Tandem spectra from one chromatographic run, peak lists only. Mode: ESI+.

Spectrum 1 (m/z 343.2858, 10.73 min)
#ProductMz	Relative
97.0630	0.12
123.1180	0.12
124.9967	0.08
172.0889	0.12
184.0723	1.00
185.0780	0.17
222.2283	0.11
232.8851	0.11
264.2639	0.61
265.2708	0.18
287.1302	0.09
301.0715	0.10
301.1355	0.09
343.2818	0.13

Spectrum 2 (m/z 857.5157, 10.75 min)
#ProductMz	Relative
184.0722	1.00
185.0815	0.22
207.9984	0.27
283.0174	0.94
575.4981	0.21
576.5073	0.25
599.5079	0.68
600.5043	0.36
798.5135	0.19
853.5624	0.20
854.5610	0.38
854.6208	0.21
855.5745	0.36
857.5126	0.69

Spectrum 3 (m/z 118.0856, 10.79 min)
#ProductMz	Relative
115.9644	0.08
118.0856	1.00

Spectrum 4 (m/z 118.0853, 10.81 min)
#ProductMz	Relative
116.9706	0.21
117.9625	0.17
118.0414	0.09
118.0854	1.00

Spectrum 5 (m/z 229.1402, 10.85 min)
#ProductMz	Relative
147.0903	0.12
149.0716	0.05
163.9410	0.08
163.9663	0.07
185.0846	0.10
211.1249	0.04
229.1415	1.00

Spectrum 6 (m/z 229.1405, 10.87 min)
#ProductMz	Relative
98.0946	0.12
119.9738	0.11
172.0968	0.14
186.1016	0.07
186.9768	0.12
210.8775	0.11
211.1245	0.07
229.1421	1.00

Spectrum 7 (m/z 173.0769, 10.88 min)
#ProductMz	Relative
130.0609	0.53
173.0777	1.00

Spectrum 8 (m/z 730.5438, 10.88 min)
#ProductMz	Relative
125.0005	0.05
184.0724	1.00
185.0766	0.06
339.2904	0.13
340.2888	0.03
390.2769	0.03
392.2951	0.06
462.2968	0.02
589.5526	0.04
726.5596	0.02
727.5645	0.05
728.5597	0.10
730.5405	0.52

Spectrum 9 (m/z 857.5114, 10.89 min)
#ProductMz	Relative
146.9815	0.10
184.0715	0.91
207.9973	0.18
283.0192	1.00
313.2719	0.15
575.4962	0.16
576.4958	0.09
599.5038	0.31
600.5112	0.17
601.5190	0.17
652.5295	0.07
853.6056	0.09
854.5617	0.09
857.5191	0.58

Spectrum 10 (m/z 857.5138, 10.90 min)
#ProductMz	Relative
146.9839	0.10
184.0732	0.57
207.9971	0.26
283.0173	1.00
313.2723	0.08
575.4993	0.12
576.5079	0.11
599.5020	0.36
600.5061	0.08
601.5143	0.12
602.5078	0.10
854.5713	0.12
855.5830	0.12
857.5088	0.38

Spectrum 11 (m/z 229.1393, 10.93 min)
#ProductMz	Relative
100.0743	0.09
145.9510	0.05
163.9613	0.10
172.0797	0.12
184.8866	0.12
186.9812	0.09
204.9534	0.22
213.1846	0.11
214.0962	0.10
229.1379	1.00

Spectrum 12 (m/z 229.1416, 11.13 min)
#ProductMz	Relative
119.9714	0.07
129.0442	0.06
163.9632	0.12
166.9109	0.09
187.0971	0.07
198.0964	0.06
219.1652	0.05
229.1400	1.00

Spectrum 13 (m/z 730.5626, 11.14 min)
#ProductMz	Relative
86.0974	0.03
124.9979	0.03
184.0725	1.00
185.0744	0.07
294.3163	0.03
337.2744	0.06
339.2873	0.18
340.2942	0.04
392.2902	0.05
462.2969	0.03
587.5391	0.03
589.5504	0.03
728.5610	0.03

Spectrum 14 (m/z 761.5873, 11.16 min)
#ProductMz	Relative
124.9993	0.06
184.0725	1.00
185.0747	0.07
313.2719	0.02
354.2791	0.03
577.5227	0.05
600.5517	0.02
623.5034	0.55
624.5068	0.15
625.5108	0.04
758.5682	0.16
759.5703	0.06
759.6320	0.07
761.5861	0.05

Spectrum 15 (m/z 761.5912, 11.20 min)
#ProductMz	Relative
124.9992	0.03
184.0726	1.00
185.0760	0.07
313.2779	0.02
577.5202	0.04
582.5522	0.02
623.5045	0.39
624.5084	0.14
625.5041	0.04
757.5612	0.02
758.5684	0.14
759.5784	0.06
759.6342	0.09
761.5874	0.07

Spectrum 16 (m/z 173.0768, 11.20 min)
#ProductMz	Relative
130.0635	0.23
154.9653	0.08
173.0783	1.00

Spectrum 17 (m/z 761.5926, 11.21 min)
#ProductMz	Relative
125.0007	0.03
184.0728	1.00
185.0741	0.07
186.0769	0.02
577.5187	0.05
623.5021	0.38
624.5045	0.10
757.5529	0.02
758.5649	0.15
758.6278	0.02
759.5692	0.06
759.6344	0.07
761.5922	0.09

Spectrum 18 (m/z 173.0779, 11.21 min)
#ProductMz	Relative
96.8941	0.05
128.1105	0.09
130.0591	0.36
173.0787	1.00

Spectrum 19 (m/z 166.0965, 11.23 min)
#ProductMz	Relative
112.0484	0.05
124.0894	0.07
125.0815	0.20
150.0661	0.06
150.1193	0.06
166.0995	1.00

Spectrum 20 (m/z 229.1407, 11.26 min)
#ProductMz	Relative
119.9657	0.08
126.0895	0.03
127.0535	0.05
146.1166	0.08
184.8868	0.07
186.9800	0.06
187.9743	0.06
188.1194	0.07
229.1409	1.00

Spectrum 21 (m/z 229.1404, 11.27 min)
#ProductMz	Relative
90.9749	0.05
153.1374	0.07
173.1118	0.04
185.1087	0.05
186.9800	0.06
211.1228	0.13
212.1325	0.04
215.1603	0.04
229.1417	1.00

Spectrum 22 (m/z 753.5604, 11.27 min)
#ProductMz	Relative
124.9998	0.04
146.9778	0.02
184.0731	1.00
185.0770	0.06
361.2743	0.05
392.2947	0.03
609.5220	0.03
611.4982	0.03
611.5336	0.02
613.5621	0.04
614.5688	0.02
749.5345	0.03
750.5403	0.08
751.5391	0.04

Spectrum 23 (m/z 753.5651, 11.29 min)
#ProductMz	Relative
124.9977	0.06
146.9802	0.04
184.0735	1.00
185.0753	0.04
359.2539	0.03
361.2712	0.07
363.2845	0.03
389.3046	0.03
609.5388	0.02
613.5549	0.05
750.5337	0.04
751.5410	0.04

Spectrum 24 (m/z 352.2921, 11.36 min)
#ProductMz	Relative
77.0030	0.13
103.0713	0.13
125.0012	0.14
184.0453	0.28
184.0728	1.00
239.0923	0.11
264.2300	0.11
264.2693	0.52
265.2718	0.23
277.0883	0.14
283.1795	0.12
305.9098	0.14
318.1920	0.12
343.2829	0.48

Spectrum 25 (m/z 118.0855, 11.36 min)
#ProductMz	Relative
105.5198	0.06
118.0868	1.00

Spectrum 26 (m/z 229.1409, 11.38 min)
#ProductMz	Relative
114.9442	0.07
119.9747	0.07
124.0834	0.09
147.0784	0.11
163.9711	0.12
168.0676	0.06
172.0781	0.08
184.8864	0.09
186.1830	0.07
186.9777	0.09
189.0526	0.04
211.1327	0.11
212.1188	0.07
229.1410	1.00

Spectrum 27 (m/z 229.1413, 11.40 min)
#ProductMz	Relative
149.0677	0.11
180.9113	0.06
186.9668	0.06
187.1072	0.06
190.0897	0.05
190.8997	0.06
224.8387	0.09
229.1424	1.00

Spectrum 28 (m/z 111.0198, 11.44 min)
#ProductMz	Relative
78.9891	0.13
83.9966	0.35
87.0055	0.15
92.0528	0.24
97.0108	1.00
100.0126	0.22
100.9992	0.08
105.9979	0.17
106.0160	0.42
107.0164	0.24
109.0133	0.38

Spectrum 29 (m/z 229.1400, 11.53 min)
#ProductMz	Relative
118.0655	0.05
131.0739	0.08
149.0671	0.08
154.0659	0.05
161.9949	0.08
162.9960	0.09
165.9630	0.05
181.9696	0.05
186.1326	0.05
211.1295	0.06
212.1276	0.05
212.9420	0.05
213.1762	0.03
229.1407	1.00

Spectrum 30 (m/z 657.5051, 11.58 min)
#ProductMz	Relative
194.0926	0.01
339.2928	0.01
351.8316	0.01
359.2473	0.01
375.2236	0.01
616.2393	0.02
621.5165	0.02
634.9678	0.01
654.4531	0.02
654.5029	0.02
654.5411	0.01
655.4152	0.02
655.4920	0.30
657.5043	1.00

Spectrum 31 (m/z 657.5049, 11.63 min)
#ProductMz	Relative
149.1272	0.03
214.1591	0.03
282.2810	0.06
316.2461	0.04
319.2264	0.04
339.2532	0.08
377.2595	0.04
426.8992	0.05
514.0122	0.04
654.3931	0.06
654.4708	0.05
655.3417	0.05
655.4907	0.57
657.5042	1.00

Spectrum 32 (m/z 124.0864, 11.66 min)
#ProductMz	Relative
107.0619	0.01
115.9630	0.01
124.0860	1.00

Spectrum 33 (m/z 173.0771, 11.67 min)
#ProductMz	Relative
130.0619	0.27
131.0609	0.08
132.0643	0.11
173.0774	1.00

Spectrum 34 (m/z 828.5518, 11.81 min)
#ProductMz	Relative
86.0967	0.08
146.9807	0.31
184.0726	0.28
305.9802	0.12
645.4808	0.36
649.5201	0.13
650.5259	0.07
769.4700	0.24
770.4863	0.06
773.5147	0.13
824.5623	0.06
825.4769	0.08
825.9697	0.07
828.5560	1.00

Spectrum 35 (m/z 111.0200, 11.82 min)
#ProductMz	Relative
88.0021	0.48
89.0030	0.22
97.0092	0.97
98.9666	0.23
106.0146	1.00
109.0174	0.26

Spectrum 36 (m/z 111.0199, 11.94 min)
#ProductMz	Relative
87.0043	0.21
88.0043	0.23
89.0036	0.20
97.0094	1.00
100.0151	0.26
105.8846	0.38
106.0148	0.29
106.1457	0.16
109.0026	0.17
109.0198	0.56

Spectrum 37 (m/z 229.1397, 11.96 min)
#ProductMz	Relative
107.0576	0.03
118.9531	0.04
137.9847	0.04
141.9863	0.04
142.9886	0.04
146.9573	0.04
163.9629	0.05
167.0645	0.05
173.1219	0.03
181.9754	0.08
186.9813	0.05
189.0874	0.04
211.1281	0.07
229.1398	1.00

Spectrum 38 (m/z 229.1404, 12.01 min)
#ProductMz	Relative
91.0523	0.04
124.0859	0.05
148.0875	0.03
149.0739	0.06
158.0850	0.04
163.9635	0.16
173.0932	0.04
186.9804	0.09
188.9876	0.04
189.1166	0.03
229.1385	1.00

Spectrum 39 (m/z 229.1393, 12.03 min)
#ProductMz	Relative
85.0354	0.05
116.9508	0.04
119.9762	0.06
126.0539	0.04
133.0764	0.06
145.9520	0.10
148.0826	0.08
149.0726	0.05
184.8902	0.04
186.1116	0.08
188.1207	0.06
188.9754	0.06
204.9907	0.05
229.1401	1.00

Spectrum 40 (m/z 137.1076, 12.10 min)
#ProductMz	Relative
79.0256	0.09
137.1081	1.00

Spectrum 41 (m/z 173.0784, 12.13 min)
#ProductMz	Relative
113.0230	0.07
119.0602	0.05
158.0087	0.08
173.0779	1.00

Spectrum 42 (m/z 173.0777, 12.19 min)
#ProductMz	Relative
114.0639	0.04
130.0594	0.12
139.9248	0.07
173.0768	1.00

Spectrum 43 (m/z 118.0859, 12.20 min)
#ProductMz	Relative
94.9380	0.05
114.9559	0.07
118.0856	1.00

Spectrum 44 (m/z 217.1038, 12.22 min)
#ProductMz	Relative
84.9228	0.05
90.9781	0.06
123.0206	0.09
134.0722	0.02
158.0437	0.06
169.9566	0.06
173.0688	0.04
185.1169	0.04
191.0913	0.04
217.1024	1.00

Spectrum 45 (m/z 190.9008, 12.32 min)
#ProductMz	Relative
125.0631	0.40
126.0747	0.70
132.9858	0.43
133.0743	1.00
147.0937	0.45
148.0840	0.98
149.9521	0.40
151.0979	0.43
161.0947	0.62
167.0014	0.47
173.0911	0.38
190.9003	0.30

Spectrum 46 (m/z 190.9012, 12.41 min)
#ProductMz	Relative
87.9776	0.47
104.0073	0.85
107.0626	1.00
130.9024	0.19
148.9353	0.41
149.0825	0.36
150.0899	0.51
173.0974	0.29
175.0867	0.32

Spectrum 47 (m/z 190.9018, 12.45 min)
#ProductMz	Relative
84.0437	1.00
104.0085	0.25
107.0548	0.47
125.0654	0.78
129.0441	0.57
147.0770	0.31
149.0579	0.31
156.0537	0.41
185.9738	0.51

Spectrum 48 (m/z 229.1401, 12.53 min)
#ProductMz	Relative
78.9486	0.02
118.9662	0.03
120.9607	0.03
141.9814	0.03
145.9535	0.08
148.0827	0.03
163.9648	0.09
164.9601	0.02
181.9734	0.05
186.9852	0.03
205.0004	0.05
211.1245	0.04
213.1241	0.03
229.1412	1.00

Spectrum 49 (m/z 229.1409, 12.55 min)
#ProductMz	Relative
107.0571	0.03
130.0878	0.02
142.9888	0.04
163.0046	0.03
163.9640	0.17
186.9795	0.10
188.1119	0.02
188.9735	0.02
189.1157	0.02
190.1206	0.02
193.1238	0.03
202.8928	0.02
210.0911	0.02
229.1400	1.00

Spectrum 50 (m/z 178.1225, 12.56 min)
#ProductMz	Relative
83.0508	0.04
91.0531	0.07
119.0469	0.11
138.1021	0.05
150.1137	0.06
160.0681	0.06
163.0739	0.04
178.1243	1.00

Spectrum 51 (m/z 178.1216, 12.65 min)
#ProductMz	Relative
119.0389	0.12
121.0667	0.09
134.0811	0.05
135.0903	0.06
136.9326	0.06
137.1055	0.07
150.0950	0.07
161.1097	0.17
162.1016	0.06
178.1201	1.00

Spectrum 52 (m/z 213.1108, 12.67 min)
#ProductMz	Relative
97.1025	0.09
133.9340	0.17
153.0756	0.09
155.0605	0.05
174.1034	0.09
213.1121	1.00

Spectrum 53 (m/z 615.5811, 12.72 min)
#ProductMz	Relative
165.0889	0.02
341.2774	0.02
352.8024	0.02
399.2090	0.02
460.8296	0.02
501.7502	0.02
546.9901	0.02
567.9896	0.02
594.4492	0.02
608.9432	0.02
612.4109	0.04
613.3768	0.02
613.4759	0.12
615.5809	1.00

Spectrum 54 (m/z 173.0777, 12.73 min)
#ProductMz	Relative
130.0624	0.14
136.0892	0.02
151.9191	0.04
173.0770	1.00

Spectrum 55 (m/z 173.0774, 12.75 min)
#ProductMz	Relative
130.0578	0.16
131.0649	0.04
133.9322	0.05
173.0770	1.00

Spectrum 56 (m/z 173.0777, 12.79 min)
#ProductMz	Relative
130.0632	0.11
148.9814	0.05
155.0362	0.05
173.0774	1.00

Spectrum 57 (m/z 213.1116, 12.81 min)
#ProductMz	Relative
125.0967	0.06
130.0596	0.08
130.0836	0.10
133.0769	0.05
148.9931	0.07
171.0541	0.06
173.0908	0.05
174.0938	0.06
196.0907	0.06
213.1130	1.00

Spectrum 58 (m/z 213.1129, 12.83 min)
#ProductMz	Relative
130.0885	0.07
169.9527	0.05
172.0681	0.07
173.1121	0.04
174.1318	0.05
175.0957	0.05
180.8623	0.07
198.1175	0.14
213.1117	1.00

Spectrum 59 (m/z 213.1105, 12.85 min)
#ProductMz	Relative
100.9745	0.04
190.9261	0.07
213.1112	1.00

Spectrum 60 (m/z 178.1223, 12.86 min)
#ProductMz	Relative
119.0513	0.09
125.0827	0.07
134.0989	0.07
137.0816	0.05
150.0821	0.05
162.0723	0.10
178.1244	1.00

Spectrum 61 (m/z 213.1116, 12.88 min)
#ProductMz	Relative
89.0582	0.04
143.0428	0.04
184.0251	0.08
197.0961	0.04
213.1105	1.00

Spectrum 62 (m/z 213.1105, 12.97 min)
#ProductMz	Relative
111.0372	0.07
115.0561	0.06
115.9656	0.06
129.0357	0.05
130.0789	0.12
133.9730	0.04
145.0426	0.05
172.0824	0.09
174.1100	0.04
182.0995	0.07
186.1028	0.03
213.1131	1.00

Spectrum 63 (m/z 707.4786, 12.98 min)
#ProductMz	Relative
90.9747	0.06
117.0654	0.04
184.0724	0.46
185.0739	0.11
639.4284	0.06
639.4952	1.00
640.4988	0.49
641.5009	0.07
642.5082	0.04
690.1375	0.05
703.5743	0.10
704.5792	0.14
705.4698	0.12
705.5645	0.09

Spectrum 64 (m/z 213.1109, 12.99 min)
#ProductMz	Relative
117.0036	0.09
129.0479	0.06
130.0773	0.08
154.0769	0.07
154.0937	0.06
157.9764	0.06
172.9815	0.07
185.0814	0.07
213.1117	1.00

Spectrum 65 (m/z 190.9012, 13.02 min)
#ProductMz	Relative
80.9497	0.38
105.0008	0.64
105.9599	0.48
108.0605	0.43
108.0831	0.45
123.9467	0.71
123.9742	0.93
133.0536	0.48
146.9930	0.60
148.0854	0.50
150.0656	0.55
163.1023	0.50
189.1114	0.52
190.9008	1.00

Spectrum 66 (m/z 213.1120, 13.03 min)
#ProductMz	Relative
130.0835	0.20
132.0693	0.07
149.0884	0.04
153.1037	0.05
172.9486	0.05
194.0889	0.08
195.1409	0.05
213.1115	1.00

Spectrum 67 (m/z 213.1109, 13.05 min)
#ProductMz	Relative
130.0831	0.07
142.0688	0.08
145.0824	0.06
147.0002	0.04
156.0483	0.04
170.0776	0.04
213.1101	1.00

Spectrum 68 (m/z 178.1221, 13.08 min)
#ProductMz	Relative
119.0519	0.19
135.0948	0.28
138.0606	0.08
138.0943	0.27
162.0767	0.05
178.1242	1.00

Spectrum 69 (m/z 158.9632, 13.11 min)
#ProductMz	Relative
90.9759	1.00

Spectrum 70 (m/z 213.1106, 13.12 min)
#ProductMz	Relative
83.0848	0.10
130.0847	0.11
153.0816	0.05
170.1851	0.10
185.0916	0.12
210.1008	0.12
213.1098	1.00

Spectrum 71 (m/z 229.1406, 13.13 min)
#ProductMz	Relative
90.9779	0.06
110.0590	0.02
129.9679	0.02
145.9561	0.04
162.9977	0.03
163.9631	0.12
164.9562	0.02
175.0657	0.02
182.8972	0.02
186.9809	0.09
188.9760	0.03
189.1172	0.03
189.9930	0.02
229.1397	1.00

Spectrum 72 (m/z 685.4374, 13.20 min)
#ProductMz	Relative
684.8026	0.01
685.1387	0.01
685.2280	0.01
685.4363	1.00
685.8189	0.01

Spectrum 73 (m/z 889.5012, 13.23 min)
#ProductMz	Relative
117.0901	0.07
226.9566	0.07
229.1418	0.25
230.1561	0.07
283.0196	0.12
385.2722	0.09
407.2564	0.11
505.2326	0.94
506.2358	0.24
532.3649	0.08
627.5287	0.10
798.5328	0.07
885.5623	0.09
889.4988	1.00

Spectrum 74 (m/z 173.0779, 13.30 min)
#ProductMz	Relative
105.8974	0.08
130.0616	0.19
155.0643	0.07
156.9894	0.06
158.0646	0.08
173.0794	1.00

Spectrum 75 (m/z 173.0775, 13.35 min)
#ProductMz	Relative
85.0373	0.05
130.0574	0.06
131.0615	0.05
133.9294	0.04
155.0584	0.04
159.0821	0.05
173.0773	1.00

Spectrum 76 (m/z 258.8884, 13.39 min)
#ProductMz	Relative
90.9767	1.00
148.0906	0.11
173.0669	0.11
201.1253	0.16
204.0026	0.10
208.8963	0.13
212.1052	0.09
217.1254	0.14
228.8874	0.09
241.0951	0.10
242.1453	0.08
251.2693	0.13
257.1372	0.22
257.1685	0.12

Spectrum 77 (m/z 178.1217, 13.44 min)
#ProductMz	Relative
119.0487	0.12
134.0981	0.04
135.0748	0.09
137.1077	0.05
138.1224	0.09
151.1311	0.07
158.9853	0.05
178.1243	1.00

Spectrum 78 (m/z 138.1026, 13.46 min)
#ProductMz	Relative
107.0512	0.09
118.9692	0.09
138.1029	1.00

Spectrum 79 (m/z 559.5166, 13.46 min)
#ProductMz	Relative
216.9167	0.02
226.9458	0.03
278.8389	0.02
344.7726	0.02
379.8175	0.02
390.1057	0.02
393.0123	0.02
444.8848	0.02
453.4989	0.02
462.3708	0.02
512.2506	0.02
557.2769	0.04
557.5257	0.02
559.5189	1.00

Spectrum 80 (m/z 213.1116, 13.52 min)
#ProductMz	Relative
133.0755	0.06
145.0446	0.05
146.0885	0.05
174.0962	0.06
183.9651	0.06
198.0872	0.05
198.1276	0.05
213.1102	1.00

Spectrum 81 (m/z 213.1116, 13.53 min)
#ProductMz	Relative
90.0552	0.08
97.1002	0.07
130.0819	0.05
185.0928	0.06
198.0938	0.05
213.1107	1.00

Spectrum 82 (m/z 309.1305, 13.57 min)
#ProductMz	Relative
90.9748	0.10
98.1046	0.12
121.0287	0.09
169.0453	0.10
218.8954	0.10
237.2392	0.08
240.9737	0.08
250.1151	0.06
266.1349	0.07
267.9848	0.08
307.1487	0.23
307.1827	0.18
307.2678	0.11
309.1291	1.00

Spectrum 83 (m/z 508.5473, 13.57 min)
#ProductMz	Relative
142.9367	0.02
158.9923	0.03
256.2617	0.07
257.2625	0.03
284.2987	0.05
326.3421	0.02
467.9856	0.02
468.9730	0.04
489.3170	0.02
505.3375	0.01
506.3453	0.03
506.3862	0.02
506.5309	0.11
508.5463	1.00

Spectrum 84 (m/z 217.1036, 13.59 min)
#ProductMz	Relative
80.9472	0.09
90.9765	0.06
148.0860	0.05
148.9313	0.04
158.0936	0.06
158.9618	0.05
174.9520	0.06
175.0973	0.05
177.1284	0.05
201.0620	0.05
217.1039	1.00

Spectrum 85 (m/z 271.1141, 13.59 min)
#ProductMz	Relative
124.0871	0.14
133.9939	0.11
135.0032	0.07
153.0709	0.09
186.1011	0.06
190.9011	0.04
195.1373	0.08
223.2724	0.07
225.1225	0.10
227.9859	0.09
231.1612	0.12
269.2032	0.09
271.1102	1.00

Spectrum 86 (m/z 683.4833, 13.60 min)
#ProductMz	Relative
90.9724	0.02
615.4060	0.04
615.4943	1.00
616.4991	0.33
617.5084	0.08
663.4570	0.03
683.4858	0.03

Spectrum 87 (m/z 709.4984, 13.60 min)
#ProductMz	Relative
101.0700	0.06
607.3846	0.04
641.5120	1.00
642.5154	0.31
643.5210	0.11
705.4639	0.06
705.7968	0.19
706.1446	0.24
706.4661	0.12
706.4938	0.10
706.7737	0.04
707.1409	0.07
707.4561	0.05
709.5061	0.04

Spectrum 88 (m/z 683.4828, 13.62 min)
#ProductMz	Relative
90.9756	0.05
615.4970	1.00
616.4420	0.02
616.4984	0.43
617.5011	0.11
617.5533	0.02

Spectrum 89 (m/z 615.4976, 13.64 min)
#ProductMz	Relative
107.0641	0.03
231.0348	0.03
258.0022	0.02
313.1625	0.03
313.2789	0.04
329.2515	0.03
359.2674	0.02
547.3621	0.03
550.8587	0.03
574.3552	0.03
584.3432	0.03
608.9460	0.02
611.9270	0.02
615.4949	1.00

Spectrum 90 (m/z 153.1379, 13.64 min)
#ProductMz	Relative
111.0223	0.05
123.0805	0.03
135.0898	0.03
153.1363	1.00

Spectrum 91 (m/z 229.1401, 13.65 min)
#ProductMz	Relative
92.9785	0.03
119.9742	0.19
142.9883	0.03
144.9918	0.03
158.9726	0.04
159.1023	0.02
160.9983	0.02
163.9634	0.14
181.9711	0.04
186.9818	0.03
190.1009	0.03
198.1154	0.03
211.1194	0.03
229.1402	1.00

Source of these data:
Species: Mus musculus
MS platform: Bruker impact HD (Q-TOF)
Study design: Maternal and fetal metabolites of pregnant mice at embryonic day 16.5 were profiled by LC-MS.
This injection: time: embryonic day 16.5
Title: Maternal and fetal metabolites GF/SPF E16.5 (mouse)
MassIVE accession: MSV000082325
